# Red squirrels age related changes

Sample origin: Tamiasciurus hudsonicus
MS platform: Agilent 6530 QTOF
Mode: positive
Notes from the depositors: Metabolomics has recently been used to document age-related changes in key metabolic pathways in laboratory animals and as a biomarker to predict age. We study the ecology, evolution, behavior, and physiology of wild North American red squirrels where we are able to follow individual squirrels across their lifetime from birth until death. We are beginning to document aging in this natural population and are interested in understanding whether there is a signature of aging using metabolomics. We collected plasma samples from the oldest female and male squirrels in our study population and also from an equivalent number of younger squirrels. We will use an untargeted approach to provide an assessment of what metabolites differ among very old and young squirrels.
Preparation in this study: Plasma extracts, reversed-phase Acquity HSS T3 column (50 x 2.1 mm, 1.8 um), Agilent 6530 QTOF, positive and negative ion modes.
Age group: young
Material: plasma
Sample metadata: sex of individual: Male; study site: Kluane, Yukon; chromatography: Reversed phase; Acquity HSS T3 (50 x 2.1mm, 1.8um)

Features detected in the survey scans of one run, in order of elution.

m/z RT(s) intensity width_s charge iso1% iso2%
237.112 861 5.3e3 5 - - -
223.130 861 3.5e3 6 - - -
230.175 861 2.4e3 5 - - -
252.157 862 2.9e3 6 - - -
179.105 862 2.3e3 6 - - -
248.167 862 3.0e3 6 - - -
451.196 866 4.6e3 5 - - -
429.214 866 4.1e3 5 1 28 -
411.202 866 2.9e3 6 1 23 -
211.132 866 3.2e3 14 - - -
163.112 867 1.3e4 6 1 12 -
213.147 876 5.9e3 6 - - -
265.110 878 3.8e3 4 - - -
214.180 879 5.8e3 6 - - -
253.143 879 3.7e3 6 - - -
236.163 880 3.2e3 7 - - -
268.188 880 5.2e3 6 - - -
219.174 880 2.4e3 4 - - -
237.181 881 6.4e3 5 - - -
453.210 881 6.3e3 5 - - -
241.145 882 5.1e3 5 1 17 -
223.134 882 4.3e3 4 - - -
263.126 882 9.7e3 5 1 17 -
261.111 883 1.1e4 6 1 18 -
358.260 887 2.8e3 5 1 29 -
59.050 888 5.3e3 7 - - -
129.983 888 2.3e3 40 - - -
191.164 888 7.8e3 7 - - -
142.966 888 5.6e3 579 - - -
265.106 889 5.7e3 5 - - -
245.080 889 4.9e3 5 1 16 -
149.017 889 3.8e3 3 - - -
115.112 889 3.7e3 7 - - -
192.139 891 1.4e4 4 1 18 -
238.178 891 3.3e3 6 - - -
216.195 891 3.0e3 5 1 17 -
149.004 900 2.9e3 15 - - -
221.116 901 2.5e3 7 - - -
239.127 906 1.4e4 5 1 15 -
199.134 906 7.0e3 4 1 15 -
140.988 906 2.5e3 11 - - -
233.152 908 8.2e3 6 - - -
143.960 908 6.4e3 237 - - -
140.990 908 2.4e3 11 - - -
177.055 909 6.6e3 5 1 13 -
235.131 910 4.2e3 3 - - -
223.087 910 4.6e3 4 - - -
231.160 913 1.6e4 5 1 14 -
331.085 913 6.1e3 5 1 20 29
316.110 913 3.5e3 6 - - -
153.128 913 3.5e3 5 1 14 -
135.114 913 3.0e3 6 - - -
315.113 913 1.6e4 5 - - -
135.057 913 1.2e4 5 - - -
248.187 913 1.1e4 5 - - -
250.133 913 7.3e3 4 2 22 -
195.138 913 5.3e3 6 1 14 -
499.258 914 3.0e3 4 1 36 -
330.079 914 3.0e3 5 - - -
269.114 914 2.9e3 5 1 19 -
273.129 914 2.4e3 5 - - -
275.126 914 3.2e3 5 - - -
187.096 919 3.1e3 5 - - -
364.198 920 2.4e3 5 - - -
344.244 920 2.8e3 6 - - -
180.136 927 1.2e4 6 1 12 -
255.158 927 4.6e3 7 - - -
291.158 928 2.7e3 5 - - -
223.130 928 2.7e3 10 - - -
271.156 930 2.7e3 5 - - -
293.146 931 2.9e3 5 - - -
186.985 931 2.8e3 79 - - -
207.136 933 4.7e3 6 1 19 -
140.988 934 2.4e3 5 - - -
233.152 935 3.6e3 6 - - -
369.205 936 5.5e3 6 1 30 -
347.223 937 1.1e4 5 1 28 -
328.249 937 1.0e4 6 1 22 -
249.148 938 2.5e3 6 - - -
251.128 943 5.6e3 6 - - -
201.091 943 2.7e3 5 - - -
186.984 945 2.7e3 4 - - -
172.977 947 1.4e4 678 - - -
315.137 948 2.8e3 4 1 19 -
235.166 950 7.0e3 8 1 17 -
143.963 951 5.9e3 4 - - -
139.965 951 3.1e3 180 - - -
149.004 951 3.2e3 147 - - -
381.183 954 2.5e3 6 - - -
272.186 956 6.2e3 5 - - -
129.984 956 2.5e3 25 - - -
237.147 958 3.9e3 6 - - -
226.180 960 1.6e4 4 - - -
235.133 961 2.4e3 7 - - -
271.086 963 2.6e3 4 - - -
223.134 964 7.3e3 8 - - -
245.115 964 5.9e3 5 1 18 -
277.143 966 9.6e3 6 1 19 -
255.161 966 5.6e3 6 1 17 -
207.136 968 4.0e3 5 1 17 -
